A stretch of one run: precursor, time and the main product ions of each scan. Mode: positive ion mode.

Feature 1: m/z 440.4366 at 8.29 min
mz:121.1021 int:10, mz:123.1220 int:9, mz:125.0222 int:10, mz:139.0992 int:13, mz:155.0094 int:12,
mz:155.0366 int:11, mz:163.1109 int:11, mz:175.1537 int:14, mz:176.9953 int:11, mz:226.2503 int:100,
mz:227.2554 int:16, mz:241.2124 int:81, mz:244.2612 int:62, mz:247.2354 int:11, mz:289.2505 int:12,
mz:290.9981 int:12, mz:344.2312 int:13, mz:403.3136 int:11

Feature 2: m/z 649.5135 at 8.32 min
mz:105.1114 int:7, mz:123.9440 int:7, mz:138.0526 int:5, mz:146.9792 int:5, mz:149.0255 int:7,
mz:184.0726 int:100, mz:185.0723 int:10, mz:186.0843 int:6, mz:204.0882 int:7, mz:250.8469 int:5,
mz:259.1494 int:11, mz:287.3060 int:5, mz:307.3040 int:6, mz:340.2182 int:5, mz:365.2986 int:6,
mz:378.2828 int:6, mz:381.2925 int:7, mz:437.3556 int:7

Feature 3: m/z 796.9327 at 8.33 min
mz:96.0525 int:4, mz:138.0560 int:8, mz:144.0672 int:4, mz:168.0641 int:11, mz:169.0678 int:7,
mz:186.0774 int:8, mz:204.0865 int:47, mz:366.1378 int:100, mz:367.1432 int:23, mz:368.1429 int:5,
mz:417.1707 int:4, mz:520.5057 int:22, mz:521.5118 int:11, mz:522.3946 int:4, mz:523.5268 int:5,
mz:528.1962 int:7, mz:531.2709 int:4, mz:732.2720 int:4

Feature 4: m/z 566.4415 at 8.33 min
mz:95.0903 int:11, mz:104.1061 int:100, mz:107.9641 int:13, mz:135.1192 int:12, mz:149.1324 int:11,
mz:164.9214 int:16, mz:184.0739 int:64, mz:186.0844 int:12, mz:242.0946 int:12, mz:247.2422 int:14,
mz:261.1249 int:12, mz:261.9255 int:13, mz:276.9799 int:12, mz:282.3265 int:12, mz:286.3140 int:17,
mz:369.3529 int:11, mz:415.3777 int:11, mz:527.3457 int:16

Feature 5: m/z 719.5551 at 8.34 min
mz:171.0753 int:3, mz:184.0736 int:100, mz:185.0762 int:6, mz:195.0731 int:3, mz:226.2538 int:4,
mz:275.1201 int:4, mz:291.1443 int:21, mz:292.1532 int:5, mz:350.3599 int:4, mz:363.2475 int:3,
mz:365.3013 int:16, mz:376.1628 int:3, mz:377.3045 int:4, mz:378.3037 int:4, mz:381.2927 int:8,
mz:391.7787 int:3, mz:407.2965 int:3, mz:467.3352 int:4

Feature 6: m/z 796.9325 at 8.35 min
mz:126.0559 int:6, mz:138.0530 int:10, mz:139.0570 int:4, mz:168.0661 int:17, mz:169.0678 int:5,
mz:184.0742 int:6, mz:204.0859 int:25, mz:205.0857 int:7, mz:229.1551 int:4, mz:366.1382 int:100,
mz:367.1409 int:18, mz:368.1431 int:9, mz:407.2804 int:5, mz:504.3704 int:4, mz:520.5084 int:15,
mz:521.5184 int:8, mz:528.1806 int:5, mz:731.2774 int:6

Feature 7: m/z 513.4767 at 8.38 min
mz:117.0900 int:23, mz:125.1334 int:25, mz:139.1132 int:47, mz:145.1265 int:30, mz:152.1535 int:24,
mz:184.0698 int:25, mz:225.9010 int:25, mz:237.0965 int:25, mz:239.2341 int:100, mz:254.2516 int:39,
mz:257.2483 int:99, mz:258.2494 int:51, mz:259.2518 int:25, mz:275.2588 int:55, mz:276.2831 int:25,
mz:281.0950 int:24, mz:349.1736 int:25, mz:511.3811 int:24

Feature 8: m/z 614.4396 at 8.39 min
mz:104.1065 int:70, mz:126.0596 int:12, mz:138.0548 int:59, mz:168.0652 int:19, mz:186.0757 int:20,
mz:250.2570 int:19, mz:262.2524 int:33, mz:264.2621 int:13, mz:286.3103 int:19, mz:333.2512 int:17,
mz:335.2456 int:18, mz:518.4970 int:13, mz:553.3584 int:15, mz:555.3746 int:100, mz:556.3796 int:17,
mz:557.3741 int:18, mz:571.3837 int:14, mz:614.4448 int:15

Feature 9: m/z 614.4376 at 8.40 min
mz:104.1066 int:58, mz:126.0534 int:31, mz:138.0559 int:100, mz:144.0673 int:31, mz:168.0670 int:26,
mz:204.0906 int:33, mz:250.2538 int:28, mz:262.2519 int:59, mz:263.2596 int:22, mz:264.2693 int:42,
mz:265.2687 int:35, mz:286.3105 int:34, mz:301.2029 int:32, mz:518.4997 int:24, mz:555.3765 int:78,
mz:556.3864 int:27, mz:571.3976 int:22, mz:611.3531 int:22

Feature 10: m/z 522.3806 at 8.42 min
mz:126.0528 int:17, mz:127.0602 int:24, mz:138.0534 int:23, mz:139.0594 int:17, mz:155.0084 int:20,
mz:236.2340 int:22, mz:254.2454 int:22, mz:257.2356 int:17, mz:263.1432 int:17, mz:264.3056 int:17,
mz:283.2860 int:20, mz:348.3640 int:17, mz:350.3763 int:100, mz:351.3803 int:26, mz:352.3873 int:17,
mz:368.3839 int:35, mz:389.2354 int:17, mz:522.3794 int:21

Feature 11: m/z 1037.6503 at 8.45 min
mz:104.1088 int:13, mz:140.0694 int:13, mz:186.0763 int:23, mz:204.0862 int:100, mz:205.0854 int:16,
mz:236.2354 int:9, mz:366.1426 int:26, mz:400.1612 int:13, mz:474.4615 int:22, mz:475.4613 int:11,
mz:488.0144 int:9, mz:492.4750 int:51, mz:493.4819 int:35, mz:494.4849 int:9, mz:510.3086 int:9,
mz:534.4911 int:10, mz:609.0198 int:10, mz:672.4353 int:13

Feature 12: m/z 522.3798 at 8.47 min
mz:97.0763 int:11, mz:127.0804 int:14, mz:133.9995 int:12, mz:138.0580 int:21, mz:147.1166 int:11,
mz:155.0118 int:18, mz:184.0745 int:28, mz:185.0929 int:11, mz:204.1375 int:11, mz:254.2522 int:11,
mz:259.8027 int:11, mz:264.2710 int:21, mz:274.2335 int:13, mz:350.3760 int:100, mz:351.3853 int:19,
mz:368.3884 int:13, mz:389.8200 int:12, mz:522.3802 int:16

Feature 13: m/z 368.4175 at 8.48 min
mz:95.0864 int:52, mz:101.0619 int:43, mz:107.0878 int:81, mz:111.1104 int:43, mz:124.0850 int:86,
mz:128.1090 int:44, mz:133.1033 int:40, mz:134.1054 int:52, mz:137.1317 int:81, mz:145.1025 int:63,
mz:146.1078 int:68, mz:147.1142 int:43, mz:161.1345 int:100, mz:175.1516 int:45, mz:176.9952 int:60,
mz:253.1067 int:46, mz:324.2729 int:45, mz:357.2561 int:43

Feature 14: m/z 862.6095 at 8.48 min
mz:138.0506 int:42, mz:147.1142 int:18, mz:184.0725 int:48, mz:186.0793 int:29, mz:204.0833 int:100,
mz:229.1881 int:18, mz:256.2677 int:19, mz:264.2679 int:40, mz:283.2693 int:17, mz:366.1304 int:35,
mz:502.4853 int:26, mz:503.3698 int:39, mz:504.5533 int:20, mz:520.5056 int:47, mz:521.5063 int:24,
mz:555.3737 int:20, mz:747.4526 int:17, mz:844.6105 int:24

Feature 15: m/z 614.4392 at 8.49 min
mz:104.1070 int:49, mz:105.1070 int:11, mz:133.0839 int:5, mz:137.1037 int:6, mz:144.0673 int:7,
mz:146.9788 int:8, mz:256.2659 int:6, mz:264.2667 int:5, mz:314.2334 int:5, mz:328.2345 int:7,
mz:333.2021 int:5, mz:333.2754 int:10, mz:338.3319 int:5, mz:343.1362 int:5, mz:553.3705 int:11,
mz:555.3754 int:100, mz:556.3733 int:39, mz:557.3785 int:9

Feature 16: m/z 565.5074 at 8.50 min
mz:104.1061 int:100, mz:105.1095 int:12, mz:107.0831 int:11, mz:121.1007 int:9, mz:123.1179 int:17,
mz:125.1304 int:10, mz:135.1160 int:17, mz:153.1277 int:12, mz:163.1502 int:15, mz:184.0728 int:40,
mz:191.1796 int:12, mz:209.1880 int:10, mz:247.2405 int:36, mz:265.2516 int:43, mz:266.2599 int:14,
mz:267.2568 int:9, mz:286.3096 int:21, mz:530.4973 int:8

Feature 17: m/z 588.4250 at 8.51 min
mz:97.1018 int:5, mz:104.1065 int:100, mz:164.9171 int:5, mz:181.0228 int:7, mz:184.0730 int:38,
mz:233.2332 int:6, mz:240.0998 int:8, mz:258.2781 int:5, mz:263.0721 int:4, mz:305.7026 int:5,
mz:307.2202 int:7, mz:316.2102 int:5, mz:326.7264 int:5, mz:349.2588 int:5, mz:529.3582 int:16,
mz:530.3639 int:4, mz:531.2659 int:4, mz:586.3943 int:4

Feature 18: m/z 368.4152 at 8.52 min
mz:109.1058 int:81, mz:117.0693 int:72, mz:124.0371 int:66, mz:130.0518 int:73, mz:131.0788 int:64,
mz:137.1271 int:78, mz:146.1247 int:81, mz:147.1167 int:69, mz:157.1008 int:91, mz:169.1589 int:66,
mz:173.1296 int:75, mz:183.0133 int:86, mz:186.1468 int:75, mz:187.0757 int:66, mz:251.2093 int:69,
mz:324.3221 int:100, mz:325.3327 int:86, mz:345.2428 int:82

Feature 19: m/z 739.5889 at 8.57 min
mz:124.1190 int:9, mz:131.0674 int:9, mz:168.1132 int:10, mz:185.0822 int:10, mz:189.1646 int:10,
mz:265.1857 int:11, mz:280.8385 int:10, mz:285.0290 int:9, mz:335.1325 int:9, mz:354.2561 int:10,
mz:381.2956 int:100, mz:382.3025 int:42, mz:403.3057 int:12, mz:415.3048 int:10, mz:557.3391 int:9,
mz:558.4878 int:13, mz:682.4797 int:9, mz:734.4474 int:9

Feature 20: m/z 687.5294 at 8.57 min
mz:138.0547 int:23, mz:184.0733 int:100, mz:185.0779 int:4, mz:204.0836 int:15, mz:206.0539 int:4,
mz:217.0775 int:4, mz:231.0976 int:4, mz:252.2661 int:8, mz:264.2676 int:12, mz:286.3114 int:4,
mz:327.2732 int:5, mz:332.2921 int:5, mz:333.2133 int:4, mz:413.2570 int:5, mz:504.5144 int:4,
mz:520.5022 int:9, mz:521.5074 int:6, mz:685.5540 int:4

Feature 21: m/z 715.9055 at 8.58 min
mz:138.0531 int:16, mz:168.0650 int:15, mz:184.0736 int:100, mz:204.0887 int:38, mz:205.0913 int:15,
mz:216.0564 int:9, mz:264.2668 int:14, mz:314.2620 int:12, mz:366.1387 int:22, mz:367.1401 int:12,
mz:382.2962 int:9, mz:465.3408 int:23, mz:522.4813 int:9, mz:541.8828 int:12, mz:612.1010 int:9,
mz:654.4350 int:9, mz:701.5720 int:12, mz:713.5259 int:15

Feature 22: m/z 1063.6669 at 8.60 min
mz:138.0557 int:17, mz:204.0860 int:100, mz:205.0912 int:23, mz:206.0940 int:18, mz:262.2502 int:12,
mz:263.2563 int:13, mz:366.1426 int:21, mz:378.7551 int:13, mz:501.4988 int:13, mz:518.4888 int:82,
mz:519.4875 int:27, mz:520.4898 int:15, mz:536.4999 int:18, mz:537.5034 int:14, mz:556.4197 int:16,
mz:573.5099 int:15, mz:680.2130 int:13, mz:680.5410 int:18

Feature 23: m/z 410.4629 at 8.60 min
mz:100.0750 int:32, mz:105.0687 int:36, mz:109.0993 int:31, mz:131.0856 int:35, mz:133.0897 int:37,
mz:147.0468 int:33, mz:157.0984 int:38, mz:163.1491 int:37, mz:169.0892 int:38, mz:184.0716 int:100,
mz:203.1814 int:40, mz:216.1324 int:37, mz:222.9998 int:32, mz:264.2722 int:42, mz:298.3500 int:38,
mz:311.2415 int:36, mz:349.2965 int:32, mz:408.3568 int:31

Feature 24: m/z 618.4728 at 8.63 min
mz:104.1065 int:100, mz:105.1103 int:23, mz:111.1177 int:16, mz:126.0560 int:18, mz:163.1415 int:19,
mz:184.0713 int:35, mz:186.0754 int:19, mz:197.1561 int:16, mz:211.0935 int:16, mz:250.2461 int:17,
mz:261.1894 int:18, mz:264.2651 int:18, mz:286.3053 int:23, mz:287.3232 int:19, mz:307.2417 int:20,
mz:321.2335 int:17, mz:353.2392 int:16, mz:618.4818 int:86

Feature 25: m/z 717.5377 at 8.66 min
mz:124.9995 int:6, mz:126.0556 int:5, mz:138.0557 int:14, mz:144.0673 int:4, mz:152.0922 int:5,
mz:168.0651 int:5, mz:184.0731 int:100, mz:185.0768 int:8, mz:186.0731 int:12, mz:204.0867 int:22,
mz:205.0903 int:4, mz:226.0773 int:5, mz:264.2674 int:10, mz:265.2709 int:6, mz:286.3160 int:5,
mz:366.1343 int:9, mz:463.8085 int:5, mz:502.5010 int:4

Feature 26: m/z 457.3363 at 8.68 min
mz:116.0583 int:20, mz:119.0804 int:18, mz:134.1146 int:20, mz:147.1124 int:18, mz:157.0957 int:17,
mz:172.0791 int:17, mz:226.2553 int:18, mz:237.0322 int:17, mz:238.2510 int:19, mz:240.2675 int:33,
mz:286.3059 int:15, mz:298.2559 int:100, mz:299.2567 int:45, mz:352.3051 int:18, mz:401.2278 int:15,
mz:454.5248 int:27, mz:455.3274 int:29, mz:457.3298 int:22

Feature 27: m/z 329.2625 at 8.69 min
mz:121.1038 int:28, mz:122.1070 int:13, mz:124.0866 int:31, mz:124.1145 int:15, mz:125.1318 int:16,
mz:143.0858 int:12, mz:184.0721 int:100, mz:213.0448 int:14, mz:233.1574 int:13, mz:236.2331 int:20,
mz:236.7414 int:14, mz:243.1913 int:14, mz:264.2701 int:13, mz:265.2704 int:13, mz:266.3038 int:13,
mz:286.3071 int:81, mz:287.3097 int:23, mz:307.1577 int:13

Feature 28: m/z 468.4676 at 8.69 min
mz:105.0381 int:44, mz:135.1158 int:37, mz:140.0670 int:45, mz:159.1158 int:35, mz:184.1392 int:35,
mz:213.1174 int:44, mz:226.2507 int:88, mz:241.2147 int:100, mz:244.2644 int:48, mz:254.2831 int:44,
mz:255.2882 int:36, mz:264.2701 int:60, mz:301.2899 int:44, mz:377.8188 int:45, mz:383.0349 int:34,
mz:389.3726 int:35, mz:413.2689 int:33, mz:452.3951 int:44

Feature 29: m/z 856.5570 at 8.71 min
mz:105.1074 int:10, mz:152.1119 int:10, mz:169.1124 int:9, mz:177.1647 int:9, mz:184.0732 int:81,
mz:200.1573 int:9, mz:201.1262 int:8, mz:206.8939 int:11, mz:219.1830 int:11, mz:279.2347 int:9,
mz:410.0902 int:8, mz:446.2631 int:9, mz:454.7159 int:10, mz:491.4644 int:10, mz:541.3226 int:7,
mz:698.5311 int:9, mz:850.4324 int:9, mz:856.5690 int:100

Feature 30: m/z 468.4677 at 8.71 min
mz:147.0009 int:20, mz:172.1184 int:26, mz:184.0738 int:18, mz:226.2531 int:100, mz:227.2589 int:44,
mz:241.2127 int:32, mz:242.2237 int:34, mz:243.2345 int:23, mz:244.2617 int:22, mz:245.0332 int:18,
mz:254.2821 int:35, mz:269.2457 int:33, mz:270.2546 int:31, mz:272.2948 int:17, mz:273.2961 int:17,
mz:329.1896 int:17, mz:396.8314 int:17, mz:423.2928 int:17

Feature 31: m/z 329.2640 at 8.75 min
mz:121.1028 int:4, mz:124.0875 int:6, mz:124.9996 int:9, mz:125.0979 int:4, mz:165.1137 int:8,
mz:180.0504 int:4, mz:184.0736 int:100, mz:185.0761 int:9, mz:186.0762 int:3, mz:230.1374 int:4,
mz:236.2360 int:35, mz:237.2401 int:6, mz:264.2676 int:24, mz:265.2702 int:10, mz:276.1501 int:4,
mz:286.3072 int:10, mz:287.3128 int:6, mz:327.3347 int:7

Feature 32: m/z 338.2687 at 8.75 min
mz:95.0839 int:3, mz:98.9840 int:2, mz:104.1089 int:2, mz:124.9994 int:10, mz:184.0731 int:100,
mz:185.0752 int:5, mz:186.0762 int:4, mz:236.2373 int:50, mz:237.2397 int:12, mz:264.2678 int:23,
mz:265.2707 int:5

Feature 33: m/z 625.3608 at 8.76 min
mz:138.0541 int:23, mz:144.0588 int:18, mz:184.0730 int:18, mz:184.1232 int:11, mz:204.0868 int:16,
mz:264.2692 int:100, mz:265.2664 int:15, mz:282.2765 int:19, mz:286.3077 int:11, mz:311.2660 int:10,
mz:366.1393 int:11, mz:367.1497 int:10, mz:443.2608 int:10, mz:502.4936 int:21, mz:504.5108 int:12,
mz:520.5080 int:23, mz:571.4293 int:10, mz:616.3594 int:20

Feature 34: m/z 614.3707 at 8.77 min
mz:126.0546 int:15, mz:138.0549 int:89, mz:139.0581 int:9, mz:144.0658 int:11, mz:168.0658 int:100,
mz:169.0685 int:10, mz:186.0757 int:52, mz:204.0868 int:86, mz:205.0875 int:9, mz:264.2678 int:42,
mz:265.2733 int:9, mz:282.2762 int:6, mz:366.1385 int:51, mz:367.1431 int:9, mz:502.4961 int:14,
mz:503.5017 int:9, mz:520.5050 int:60, mz:521.5072 int:26

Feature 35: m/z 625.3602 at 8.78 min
mz:115.0707 int:9, mz:135.1181 int:16, mz:138.0556 int:12, mz:168.0673 int:20, mz:186.0803 int:14,
mz:256.2576 int:9, mz:264.2667 int:100, mz:265.2695 int:26, mz:266.2786 int:17, mz:286.3103 int:11,
mz:366.1393 int:13, mz:388.1026 int:12, mz:451.2753 int:10, mz:502.4940 int:23, mz:520.5079 int:23,
mz:521.5193 int:12, mz:616.3644 int:10, mz:616.8648 int:16

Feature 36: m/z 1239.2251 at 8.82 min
mz:138.0531 int:8, mz:366.1387 int:100, mz:367.1463 int:15, mz:368.1226 int:7, mz:368.1696 int:12,
mz:377.2592 int:6, mz:528.1914 int:6, mz:529.2020 int:5, mz:538.5115 int:6, mz:675.5363 int:9,
mz:682.5488 int:8, mz:691.2566 int:5, mz:697.5320 int:6, mz:698.5180 int:6, mz:860.1964 int:9,
mz:956.7387 int:5, mz:1227.7593 int:6, mz:1229.7361 int:5

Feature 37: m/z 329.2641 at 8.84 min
mz:104.1110 int:3, mz:109.1014 int:4, mz:124.0872 int:4, mz:124.9984 int:12, mz:126.0047 int:3,
mz:172.1721 int:3, mz:175.1670 int:3, mz:184.0731 int:100, mz:185.0745 int:5, mz:228.2340 int:4,
mz:236.2365 int:40, mz:237.2403 int:12, mz:256.2617 int:4, mz:264.2684 int:23, mz:265.2767 int:4,
mz:284.7036 int:3, mz:286.3104 int:12, mz:287.3163 int:4

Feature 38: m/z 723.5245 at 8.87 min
mz:104.1049 int:11, mz:129.0516 int:10, mz:146.9832 int:10, mz:184.0724 int:83, mz:185.0713 int:16,
mz:323.1964 int:9, mz:367.3116 int:14, mz:379.2893 int:9, mz:421.3480 int:11, mz:540.4725 int:56,
mz:541.4745 int:25, mz:541.5187 int:9, mz:542.4781 int:22, mz:638.4334 int:10, mz:664.4625 int:100,
mz:664.5807 int:11, mz:665.4691 int:32, mz:665.5266 int:16

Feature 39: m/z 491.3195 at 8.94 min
mz:120.0806 int:32, mz:166.0860 int:41, mz:174.0912 int:34, mz:190.0792 int:27, mz:241.2760 int:31,
mz:255.2162 int:33, mz:256.2228 int:32, mz:284.1336 int:28, mz:286.3129 int:28, mz:298.2230 int:30,
mz:298.2559 int:100, mz:299.2531 int:50, mz:344.1393 int:31, mz:374.2874 int:28, mz:388.3131 int:43,
mz:401.3438 int:30, mz:443.3572 int:37, mz:489.3707 int:34

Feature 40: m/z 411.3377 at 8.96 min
mz:122.0853 int:14, mz:153.1286 int:7, mz:192.1848 int:20, mz:201.1573 int:9, mz:202.1681 int:15,
mz:207.1231 int:12, mz:220.0465 int:9, mz:249.2186 int:10, mz:255.2404 int:10, mz:296.2965 int:13,
mz:297.2007 int:10, mz:301.1349 int:11, mz:319.3262 int:13, mz:361.2740 int:8, mz:363.2153 int:10,
mz:377.3416 int:8, mz:408.0516 int:7, mz:411.3413 int:100

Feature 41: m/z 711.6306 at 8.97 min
mz:164.9547 int:4, mz:184.0728 int:6, mz:203.1843 int:4, mz:282.1163 int:4, mz:286.3014 int:5,
mz:325.1654 int:5, mz:329.2337 int:5, mz:357.2002 int:5, mz:365.2988 int:11, mz:367.3163 int:100,
mz:368.3201 int:16, mz:369.2882 int:4, mz:369.3296 int:4, mz:443.3322 int:5, mz:573.5038 int:4,
mz:636.3773 int:4, mz:664.4865 int:5, mz:666.4635 int:4

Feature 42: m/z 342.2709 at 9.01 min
mz:87.0452 int:6, mz:98.0683 int:7, mz:113.0429 int:9, mz:124.9993 int:13, mz:158.1543 int:7,
mz:160.1585 int:7, mz:184.0718 int:100, mz:185.0816 int:8, mz:219.1301 int:10, mz:240.2254 int:8,
mz:241.0904 int:7, mz:262.2525 int:38, mz:263.2589 int:15, mz:264.2720 int:8, mz:279.0455 int:9,
mz:301.2148 int:7, mz:340.2186 int:6, mz:340.3578 int:10

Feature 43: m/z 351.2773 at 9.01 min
mz:94.0656 int:2, mz:98.0683 int:2, mz:109.1035 int:5, mz:123.1146 int:4, mz:124.9980 int:7,
mz:129.0719 int:2, mz:149.1422 int:2, mz:184.0734 int:100, mz:185.0772 int:8, mz:186.0771 int:4,
mz:189.1620 int:3, mz:209.2286 int:2, mz:230.1496 int:2, mz:256.2627 int:3, mz:262.2520 int:51,
mz:263.2576 int:12, mz:304.2656 int:2, mz:349.2332 int:4

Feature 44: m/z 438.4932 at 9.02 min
mz:101.0721 int:11, mz:106.0698 int:10, mz:124.0837 int:14, mz:161.1237 int:11, mz:179.1073 int:12,
mz:196.0743 int:10, mz:209.1279 int:13, mz:214.2569 int:30, mz:242.2838 int:14, mz:258.0689 int:11,
mz:270.1106 int:10, mz:347.2260 int:10, mz:373.1535 int:10, mz:375.3631 int:13, mz:376.3637 int:10,
mz:377.3827 int:13, mz:436.3268 int:12, mz:438.4996 int:100

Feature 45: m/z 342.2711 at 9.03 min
mz:111.1168 int:14, mz:116.1054 int:19, mz:135.1159 int:14, mz:163.0754 int:19, mz:177.1118 int:13,
mz:184.0732 int:100, mz:185.0714 int:13, mz:213.1146 int:17, mz:224.2069 int:13, mz:240.0972 int:14,
mz:240.2330 int:25, mz:247.0636 int:15, mz:256.2716 int:13, mz:262.2560 int:20, mz:301.1446 int:15,
mz:301.2280 int:14, mz:324.2731 int:16, mz:340.3578 int:21

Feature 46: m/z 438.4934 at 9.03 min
mz:93.0673 int:69, mz:98.9820 int:64, mz:109.0982 int:60, mz:151.1131 int:60, mz:160.9950 int:54,
mz:191.1827 int:68, mz:194.1135 int:54, mz:198.9664 int:55, mz:214.2558 int:100, mz:219.2125 int:69,
mz:231.1399 int:61, mz:231.2548 int:59, mz:242.2834 int:99, mz:242.3051 int:58, mz:270.3197 int:81,
mz:296.1201 int:58, mz:344.3051 int:65, mz:356.1523 int:57

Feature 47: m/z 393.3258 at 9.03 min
mz:119.0895 int:15, mz:121.0262 int:10, mz:149.0232 int:100, mz:150.0280 int:22, mz:150.1028 int:12,
mz:150.1345 int:10, mz:154.0233 int:11, mz:181.0603 int:12, mz:184.0746 int:10, mz:205.9170 int:14,
mz:211.0703 int:15, mz:236.0935 int:13, mz:277.2283 int:11, mz:280.2624 int:15, mz:318.1794 int:12,
mz:350.3339 int:9, mz:365.1806 int:9, mz:375.1302 int:11

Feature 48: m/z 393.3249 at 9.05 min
mz:121.0307 int:8, mz:121.0985 int:6, mz:137.0946 int:6, mz:139.1486 int:5, mz:149.0231 int:100,
mz:149.0609 int:5, mz:150.0219 int:22, mz:161.1288 int:5, mz:167.0333 int:13, mz:177.1621 int:8,
mz:179.2031 int:5, mz:184.0801 int:7, mz:207.2144 int:5, mz:227.1131 int:5, mz:262.2508 int:6,
mz:276.0511 int:5, mz:282.2699 int:7, mz:391.3058 int:6

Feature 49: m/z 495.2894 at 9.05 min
mz:119.0874 int:61, mz:195.1010 int:60, mz:208.1254 int:61, mz:226.2503 int:72, mz:238.1173 int:65,
mz:254.2475 int:70, mz:255.0942 int:68, mz:255.2911 int:60, mz:282.2832 int:60, mz:297.2761 int:60,
mz:313.2829 int:63, mz:407.8266 int:58, mz:441.8012 int:66, mz:448.8418 int:63, mz:450.4270 int:59,
mz:475.8198 int:61, mz:492.4052 int:100, mz:493.2515 int:60

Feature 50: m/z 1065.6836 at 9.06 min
mz:126.0538 int:7, mz:138.0542 int:7, mz:186.0734 int:11, mz:204.0859 int:100, mz:264.2681 int:17,
mz:265.2726 int:6, mz:366.1394 int:33, mz:367.1397 int:7, mz:502.4918 int:11, mz:520.5069 int:65,
mz:521.5095 int:23, mz:521.5988 int:6, mz:522.5107 int:8, mz:538.5152 int:5, mz:539.5151 int:6,
mz:682.5553 int:14, mz:701.5562 int:8, mz:844.6133 int:6

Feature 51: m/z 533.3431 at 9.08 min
mz:126.0544 int:47, mz:138.0548 int:100, mz:139.0578 int:11, mz:144.0637 int:16, mz:145.0692 int:25,
mz:168.0661 int:62, mz:184.0693 int:12, mz:186.0787 int:53, mz:187.0777 int:15, mz:204.0845 int:25,
mz:264.2673 int:67, mz:282.2803 int:23, mz:370.2684 int:13, mz:495.2926 int:37, mz:502.5068 int:21,
mz:520.5084 int:27, mz:521.5077 int:23, mz:531.4236 int:12

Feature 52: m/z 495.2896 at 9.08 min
mz:101.0701 int:66, mz:155.0888 int:57, mz:161.1313 int:54, mz:167.0863 int:63, mz:181.1059 int:61,
mz:184.0727 int:100, mz:250.0794 int:72, mz:254.2832 int:66, mz:264.2704 int:55, mz:266.1387 int:60,
mz:269.2503 int:61, mz:356.2614 int:53, mz:419.1919 int:62, mz:440.8406 int:55, mz:441.7386 int:62,
mz:479.8098 int:56, mz:480.9777 int:66, mz:492.3600 int:50

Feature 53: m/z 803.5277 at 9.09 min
mz:157.1059 int:4, mz:184.0739 int:52, mz:185.0725 int:4, mz:207.1315 int:4, mz:214.0708 int:4,
mz:216.9253 int:5, mz:291.1239 int:4, mz:301.1538 int:5, mz:302.1468 int:4, mz:408.3168 int:4,
mz:413.2648 int:100, mz:414.2692 int:18, mz:415.2751 int:8, mz:417.3295 int:6, mz:454.2973 int:5,
mz:455.3185 int:4, mz:495.3077 int:4, mz:531.2577 int:4

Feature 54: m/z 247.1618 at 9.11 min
mz:108.0634 int:14, mz:123.0757 int:9, mz:124.0866 int:100, mz:125.0897 int:26, mz:129.0629 int:5,
mz:148.0861 int:30, mz:149.0913 int:12, mz:155.0689 int:10, mz:157.0735 int:10, mz:160.0872 int:8,
mz:161.1086 int:8, mz:164.1105 int:4, mz:165.1170 int:9, mz:166.0879 int:7, mz:173.0969 int:7,
mz:213.1089 int:6, mz:245.1360 int:8

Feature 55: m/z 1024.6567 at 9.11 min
mz:127.0424 int:6, mz:264.2686 int:19, mz:490.4922 int:11, mz:491.4982 int:6, mz:495.9709 int:7,
mz:501.2988 int:6, mz:502.5002 int:19, mz:520.2373 int:7, mz:520.5082 int:100, mz:521.5090 int:42,
mz:522.5087 int:8, mz:538.5168 int:27, mz:539.5204 int:7, mz:612.5339 int:6, mz:682.5585 int:12,
mz:739.5163 int:6, mz:876.4960 int:6, mz:1006.6609 int:7

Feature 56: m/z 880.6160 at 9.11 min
mz:111.1189 int:12, mz:145.0548 int:11, mz:184.0733 int:27, mz:264.2674 int:20, mz:282.2788 int:12,
mz:299.2780 int:13, mz:318.3014 int:14, mz:413.2607 int:18, mz:518.4870 int:21, mz:519.4935 int:22,
mz:520.5009 int:14, mz:536.5035 int:28, mz:537.4988 int:12, mz:538.5161 int:33, mz:539.5098 int:14,
mz:556.5262 int:100, mz:557.5312 int:41, mz:698.5522 int:19

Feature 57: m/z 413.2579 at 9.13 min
mz:109.1022 int:8, mz:110.1048 int:5, mz:137.0981 int:6, mz:162.0767 int:5, mz:164.9267 int:5,
mz:165.1285 int:6, mz:171.0085 int:5, mz:182.0329 int:6, mz:191.0564 int:5, mz:207.2059 int:5,
mz:243.0920 int:7, mz:299.2816 int:5, mz:301.1398 int:15, mz:302.1319 int:6, mz:312.1825 int:5,
mz:368.3375 int:5, mz:411.1905 int:6, mz:411.3433 int:100

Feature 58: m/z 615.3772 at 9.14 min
mz:130.0973 int:11, mz:138.0533 int:93, mz:168.0661 int:100, mz:169.0706 int:18, mz:170.0719 int:11,
mz:186.0741 int:18, mz:187.0786 int:15, mz:204.0873 int:59, mz:264.2680 int:17, mz:302.1572 int:12,
mz:366.1353 int:23, mz:367.1375 int:22, mz:367.1612 int:11, mz:502.4939 int:15, mz:520.5295 int:11,
mz:521.5155 int:19, mz:540.5345 int:29, mz:541.5406 int:12

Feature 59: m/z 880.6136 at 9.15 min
mz:184.0726 int:17, mz:189.1349 int:10, mz:264.2724 int:12, mz:265.2682 int:27, mz:282.2773 int:13,
mz:373.2692 int:9, mz:506.4897 int:9, mz:507.5027 int:13, mz:518.4886 int:17, mz:519.4921 int:13,
mz:520.4984 int:9, mz:536.5009 int:49, mz:537.5029 int:22, mz:538.5148 int:28, mz:539.5286 int:15,
mz:540.5217 int:10, mz:556.5312 int:100, mz:557.5313 int:57

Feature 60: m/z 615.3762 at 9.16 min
mz:96.0410 int:14, mz:126.0541 int:27, mz:138.0554 int:35, mz:144.0640 int:15, mz:168.0642 int:100,
mz:186.0781 int:54, mz:204.0870 int:46, mz:205.0886 int:21, mz:266.2979 int:17, mz:284.3069 int:16,
mz:294.1786 int:15, mz:341.3053 int:15, mz:366.1371 int:15, mz:407.4016 int:15, mz:522.5078 int:19,
mz:540.5371 int:47, mz:541.5306 int:42, mz:547.4750 int:15

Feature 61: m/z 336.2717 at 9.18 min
mz:97.0981 int:10, mz:100.0751 int:17, mz:109.1015 int:15, mz:121.1020 int:11, mz:123.1167 int:10,
mz:125.0949 int:10, mz:139.1152 int:14, mz:163.1495 int:9, mz:184.0730 int:100, mz:185.0806 int:9,
mz:205.2025 int:9, mz:236.2445 int:26, mz:249.7998 int:9, mz:250.2517 int:57, mz:251.2535 int:11,
mz:264.2704 int:16, mz:293.1461 int:9, mz:310.1904 int:9

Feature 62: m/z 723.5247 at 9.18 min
mz:101.0602 int:4, mz:124.0860 int:3, mz:146.9828 int:5, mz:184.0729 int:100, mz:185.0795 int:12,
mz:187.1548 int:4, mz:266.2849 int:3, mz:285.2309 int:3, mz:335.2487 int:4, mz:359.2581 int:4,
mz:413.2608 int:4, mz:439.5061 int:3, mz:522.4500 int:3, mz:540.4719 int:21, mz:541.4756 int:6,
mz:542.4823 int:4, mz:664.4641 int:15, mz:665.4700 int:8

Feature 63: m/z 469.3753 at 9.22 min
mz:99.0514 int:49, mz:107.0819 int:54, mz:121.1009 int:53, mz:123.1172 int:52, mz:127.0387 int:55,
mz:135.1184 int:100, mz:217.1423 int:56, mz:229.0743 int:62, mz:254.2759 int:52, mz:270.1371 int:51,
mz:272.1769 int:50, mz:307.1235 int:57, mz:312.2716 int:97, mz:326.2849 int:96, mz:409.8091 int:53,
mz:424.3660 int:58, mz:427.3079 int:57, mz:451.4156 int:75

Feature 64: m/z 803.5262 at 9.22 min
mz:162.9589 int:4, mz:175.1357 int:4, mz:184.0723 int:43, mz:185.0725 int:6, mz:204.0925 int:4,
mz:225.2594 int:3, mz:266.9960 int:4, mz:292.1496 int:3, mz:411.3320 int:4, mz:411.9734 int:4,
mz:412.8294 int:4, mz:413.2654 int:100, mz:414.0498 int:3, mz:414.2698 int:35, mz:431.2704 int:3,
mz:432.2832 int:3, mz:454.2884 int:5, mz:784.5696 int:4

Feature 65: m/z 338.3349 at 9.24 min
mz:95.0841 int:34, mz:97.1000 int:18, mz:98.9808 int:18, mz:100.0735 int:21, mz:107.0838 int:23,
mz:111.1184 int:18, mz:112.0854 int:21, mz:114.0919 int:38, mz:125.0004 int:62, mz:135.1201 int:47,
mz:142.1197 int:21, mz:156.1380 int:18, mz:184.0735 int:100, mz:236.2374 int:28, mz:250.2588 int:26,
mz:278.1341 int:27, mz:280.1508 int:18, mz:284.2991 int:28

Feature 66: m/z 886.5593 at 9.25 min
mz:361.2667 int:4, mz:413.2660 int:32, mz:414.2654 int:16, mz:433.3254 int:3, mz:455.2933 int:4,
mz:455.3612 int:4, mz:495.0376 int:3, mz:495.3007 int:100, mz:496.3018 int:24, mz:497.3143 int:7,
mz:513.3011 int:6, mz:536.3198 int:5, mz:537.3230 int:4, mz:540.5227 int:3, mz:544.5066 int:3,
mz:711.5317 int:5, mz:712.5394 int:5, mz:884.6528 int:3

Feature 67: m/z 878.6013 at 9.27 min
mz:163.1467 int:13, mz:184.0725 int:21, mz:257.2329 int:14, mz:264.2692 int:41, mz:427.2665 int:14,
mz:485.3572 int:18, mz:487.3733 int:13, mz:518.4956 int:42, mz:519.4960 int:39, mz:520.4973 int:15,
mz:533.5170 int:25, mz:534.5156 int:15, mz:536.5055 int:100, mz:537.5016 int:44, mz:555.5294 int:15,
mz:556.5284 int:16, mz:698.5497 int:16, mz:699.5579 int:15

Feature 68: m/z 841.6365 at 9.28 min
mz:124.9980 int:13, mz:184.0757 int:100, mz:367.2204 int:16, mz:413.2640 int:28, mz:413.3509 int:15,
mz:414.2700 int:16, mz:415.2681 int:13, mz:449.2845 int:13, mz:449.3224 int:15, mz:449.3964 int:13,
mz:451.3787 int:24, mz:452.3029 int:13, mz:453.5089 int:13, mz:454.1654 int:13, mz:454.2968 int:13,
mz:456.2950 int:14, mz:469.3410 int:14, mz:783.1998 int:14

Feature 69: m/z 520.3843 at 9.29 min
mz:101.0701 int:15, mz:120.0817 int:24, mz:128.1475 int:14, mz:166.0855 int:17, mz:170.0524 int:15,
mz:174.1005 int:13, mz:184.0694 int:18, mz:186.9998 int:16, mz:251.1245 int:15, mz:254.2484 int:100,
mz:255.2544 int:14, mz:268.2974 int:18, mz:326.2881 int:41, mz:370.3475 int:21, mz:416.3459 int:13,
mz:442.3700 int:13, mz:473.4204 int:13, mz:517.4852 int:15

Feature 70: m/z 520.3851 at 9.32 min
mz:120.0793 int:40, mz:125.1314 int:12, mz:137.0598 int:11, mz:137.1133 int:11, mz:142.1007 int:11,
mz:144.0843 int:10, mz:144.1154 int:10, mz:166.0873 int:19, mz:174.0910 int:16, mz:206.0618 int:22,
mz:221.0996 int:10, mz:254.2478 int:100, mz:267.1553 int:20, mz:268.3038 int:10, mz:326.2845 int:55,
mz:327.2890 int:30, mz:416.3434 int:14, mz:419.3428 int:10

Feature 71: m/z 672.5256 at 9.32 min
mz:104.1081 int:5, mz:175.1014 int:6, mz:184.0731 int:100, mz:185.0751 int:9, mz:225.2342 int:6,
mz:232.1358 int:6, mz:236.2380 int:37, mz:237.2448 int:5, mz:254.2463 int:8, mz:264.2668 int:17,
mz:332.2636 int:6, mz:459.3498 int:6, mz:462.4663 int:7, mz:469.3411 int:6, mz:492.4731 int:12,
mz:505.4435 int:5, mz:518.2772 int:6, mz:657.4962 int:5

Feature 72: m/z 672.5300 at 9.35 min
mz:144.0844 int:8, mz:166.1138 int:7, mz:179.0197 int:6, mz:184.0734 int:100, mz:236.2364 int:29,
mz:237.2404 int:8, mz:252.2680 int:7, mz:254.2465 int:11, mz:259.0796 int:6, mz:264.2695 int:54,
mz:264.3163 int:6, mz:265.2729 int:13, mz:307.2141 int:7, mz:345.9347 int:6, mz:362.2690 int:10,
mz:474.4684 int:6, mz:492.4781 int:21, mz:493.4831 int:6

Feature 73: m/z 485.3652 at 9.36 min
mz:95.0595 int:6, mz:101.0781 int:8, mz:116.0495 int:8, mz:132.1013 int:12, mz:140.1065 int:17,
mz:172.0788 int:46, mz:186.1112 int:14, mz:268.2995 int:29, mz:269.3064 int:11, mz:283.2437 int:15,
mz:309.2595 int:8, mz:326.2877 int:100, mz:327.2903 int:33, mz:328.2861 int:10, mz:382.3675 int:17,
mz:383.3680 int:6, mz:441.3732 int:9, mz:469.3463 int:7

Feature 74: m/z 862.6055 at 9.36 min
mz:184.0711 int:29, mz:264.2701 int:42, mz:265.2712 int:27, mz:305.2203 int:18, mz:401.3481 int:17,
mz:436.2731 int:17, mz:438.4956 int:27, mz:475.4043 int:17, mz:492.9207 int:18, mz:502.4920 int:30,
mz:519.4094 int:19, mz:520.5051 int:100, mz:521.5101 int:51, mz:523.4093 int:18, mz:538.5182 int:51,
mz:539.5201 int:28, mz:682.5472 int:17, mz:827.5641 int:19

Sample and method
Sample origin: Homo sapiens
Acquired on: maXis
Clinical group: cystic fibrosis
Extract: ethyl acetate then methanol
Method: maXis qTOF, positive mode
Material: sputum
Data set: 4y longitudinal
Keywords: cystic fibrosis, sputum
